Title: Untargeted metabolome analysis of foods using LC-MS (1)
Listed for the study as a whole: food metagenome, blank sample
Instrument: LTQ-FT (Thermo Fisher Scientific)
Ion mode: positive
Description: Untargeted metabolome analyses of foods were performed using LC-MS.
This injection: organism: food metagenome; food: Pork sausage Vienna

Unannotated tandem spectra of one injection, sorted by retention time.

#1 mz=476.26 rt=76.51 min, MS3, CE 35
m/z: 237.227 253.102 279.112 295.149 372.428 373.306 389.236 398.365 404.400 414.516 416.325 417.349 430.415 431.424 432.478 433.377 434.335 440.907 448.197 458.187 459.258 461.265
norm. int.: 21 58 59 39 40 32 39 44 28 35 27 27 119 42 52 51 68 26 69 999 303 44

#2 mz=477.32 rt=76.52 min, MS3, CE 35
m/z: 224.123 252.742 271.084 280.368 295.272 338.060 342.529 343.195 344.401 355.393 373.376 375.453 376.352 391.303 399.189 405.287 415.380 417.436 418.243 431.208 433.542 434.434 435.336 441.503 442.107 459.337
norm. int.: 39 27 24 29 65 43 20 31 61 34 28 21 38 72 69 26 56 47 39 213 38 110 89 29 24 999

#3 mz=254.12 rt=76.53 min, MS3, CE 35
m/z: 211.195 225.294 226.121 239.066
norm. int.: 26 57 301 999

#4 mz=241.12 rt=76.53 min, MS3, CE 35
m/z: 158.147 172.174 173.197 181.148 183.862 196.265 198.195 200.004 211.070 213.128 223.380 224.153 224.926 226.175
norm. int.: 96 68 205 28 36 23 428 43 113 782 543 386 71 999

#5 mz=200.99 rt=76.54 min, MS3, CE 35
m/z: 115.001 143.026 159.072 171.001 173.048
norm. int.: 73 433 75 999 361

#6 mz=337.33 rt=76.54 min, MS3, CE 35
m/z: 109.130 111.047 112.908 119.070 121.036 123.147 124.962 130.681 133.148 135.256 137.163 138.962 147.115 151.116 160.978 162.948 165.250 171.111 175.189 189.257 201.389 203.193 207.380 245.217 249.222 263.219 277.253 319.553
norm. int.: 143 207 56 111 260 241 55 76 120 67 50 73 217 263 197 585 177 174 320 130 50 162 109 414 106 999 291 96

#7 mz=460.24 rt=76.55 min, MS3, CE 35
m/z: 207.041 291.226 306.638 308.109 325.472 369.179 370.362 382.569 387.398 400.331 414.381 415.972 417.507 418.130 431.440 432.508 442.285
norm. int.: 89 149 312 366 289 74 179 465 847 807 105 434 493 806 126 999 223

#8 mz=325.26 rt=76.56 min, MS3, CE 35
m/z: 104.651 111.103 118.366 123.052 129.063 143.037 156.973 158.988 165.081 169.054 171.040 177.056 183.057 185.243 191.057 197.174 199.120 205.020 209.303 210.950 214.975 225.109 229.027 247.364 265.099 279.069 283.223 307.291
norm. int.: 23 28 21 23 58 39 45 27 37 51 40 34 55 46 27 37 43 28 37 104 38 108 25 194 25 78 33 999

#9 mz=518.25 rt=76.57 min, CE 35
m/z: 183.892 195.205 279.267 306.141 306.860 331.233 338.303 358.674 363.408 403.126 415.293 418.287 429.759 433.396 440.733 447.905 462.246 471.250 472.355 474.330 476.398 477.229 482.221 489.847 490.473 500.140 501.169 508.604
norm. int.: 39 55 47 89 224 43 47 39 34 43 62 32 46 46 75 77 35 46 135 39 45 84 68 31 34 999 215 78

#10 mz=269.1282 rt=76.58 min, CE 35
m/z: 224.149 226.132 241.220 251.160 254.103
norm. int.: 29 33 297 39 999

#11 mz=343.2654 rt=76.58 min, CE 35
m/z: 151.195 269.194 301.298 311.211 316.245 325.354
norm. int.: 34 30 21 32 22 999

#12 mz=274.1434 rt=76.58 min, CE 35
m/z: 135.021 173.015 175.102 200.968 203.059 256.213 257.025
norm. int.: 90 46 35 999 33 26 21
